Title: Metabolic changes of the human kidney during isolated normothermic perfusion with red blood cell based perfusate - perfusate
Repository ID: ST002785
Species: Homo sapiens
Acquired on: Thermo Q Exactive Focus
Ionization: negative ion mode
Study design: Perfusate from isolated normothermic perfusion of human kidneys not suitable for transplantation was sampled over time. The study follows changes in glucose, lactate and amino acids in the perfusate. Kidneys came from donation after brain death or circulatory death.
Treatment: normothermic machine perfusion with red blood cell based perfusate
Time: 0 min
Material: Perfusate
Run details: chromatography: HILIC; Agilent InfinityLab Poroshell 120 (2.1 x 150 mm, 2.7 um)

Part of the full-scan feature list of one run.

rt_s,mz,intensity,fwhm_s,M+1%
724,94.980,8.5e5,8,-
724,78.958,7.2e5,1,-
726,174.893,7.6e5,5,-
726,175.015,3.3e5,2,-
726,175.020,6.7e5,1,-
727,239.016,7.7e5,14,-
728,174.895,7.1e5,3,-
728,87.009,5.7e5,7,-
728,115.007,3.1e5,4,-
729,388.876,6.8e6,16,3
729,564.840,1.5e6,14,5
729,175.019,6.5e5,4,-
730,174.893,5.2e5,2,-
731,115.007,3.2e5,2,-
731,78.958,7.0e5,5,-
733,212.912,2.0e7,18,1
733,158.989,2.5e6,18,-
733,602.796,4.1e5,13,-
733,464.788,3.3e5,12,-
733,157.994,1.4e6,18,-
733,175.019,5.7e5,8,-
733,310.889,3.1e6,13,4
733,308.900,9.5e5,16,-
734,272.933,3.5e6,18,-
734,426.832,1.5e6,13,3
734,174.895,5.9e5,5,-
734,444.077,4.4e5,18,-
734,499.998,3.6e5,17,-
735,137.996,8.7e5,16,5
735,158.970,8.4e5,16,-
735,114.980,3.7e5,15,-
736,142.975,4.2e5,17,-
736,156.990,3.4e7,19,-
736,174.896,5.2e5,4,-
737,254.968,4.1e5,14,-
737,78.958,6.3e5,9,-
739,120.038,8.2e5,30,-
739,80.975,4.8e5,3,-
740,191.020,8.9e6,8,6
740,291.083,1.9e6,3,9
740,288.072,1.3e6,4,11
741,448.814,4.0e5,6,-
741,548.866,4.0e5,7,-
741,165.019,1.8e6,14,9
741,121.029,4.4e5,13,-
741,147.030,3.6e5,5,-
742,294.915,5.1e6,8,4
742,410.858,1.6e6,6,3
742,239.016,8.8e5,2,-
742,175.060,7.9e5,5,10
742,372.902,5.4e6,13,2
742,432.840,9.3e5,6,-
742,196.983,7.2e5,9,-
743,78.958,3.7e5,2,-
743,115.007,3.0e5,17,-
744,238.994,1.6e6,10,-
744,292.926,6.7e5,50,-
744,140.971,5.4e5,1,-
744,514.844,3.1e5,9,-
744,394.884,3.6e6,33,-
744,376.918,1.0e6,8,8
744,316.897,7.3e5,8,-
744,262.955,6.6e5,9,6
744,78.958,5.9e5,8,-
745,320.997,1.1e6,12,9
745,278.986,7.8e5,9,-
745,484.024,4.0e5,16,-
745,458.922,4.2e5,9,-
746,141.061,7.5e5,3,5
746,344.958,3.1e5,10,-
746,360.989,4.6e5,11,-
746,398.901,3.9e5,10,-
747,198.943,5.4e5,36,-
747,78.959,3.5e5,2,-
748,196.938,4.6e7,38,1
748,256.960,9.2e6,37,3
748,416.866,2.6e6,25,-
748,140.971,7.3e5,2,8
748,403.000,4.3e5,10,-
749,141.063,7.5e5,1,-
749,120.038,7.2e5,4,-
749,78.958,4.5e5,5,-
750,279.945,8.1e5,26,-
750,141.061,8.7e5,2,-
750,73.029,8.3e5,29,-
751,89.024,1.6e6,451,-
751,78.958,4.3e5,4,-
751,142.996,2.4e6,34,4
751,120.038,7.5e5,2,-
751,278.941,2.6e7,27,-
751,498.869,1.2e6,21,6
751,141.063,8.3e5,2,-
751,361.948,4.5e5,16,39
751,280.946,4.2e5,24,-
751,264.926,4.1e5,25,-
752,140.972,9.2e5,5,-
752,122.022,2.1e6,29,-
752,305.023,1.8e7,17,-
752,360.944,7.4e6,20,-
752,345.015,4.2e6,16,9
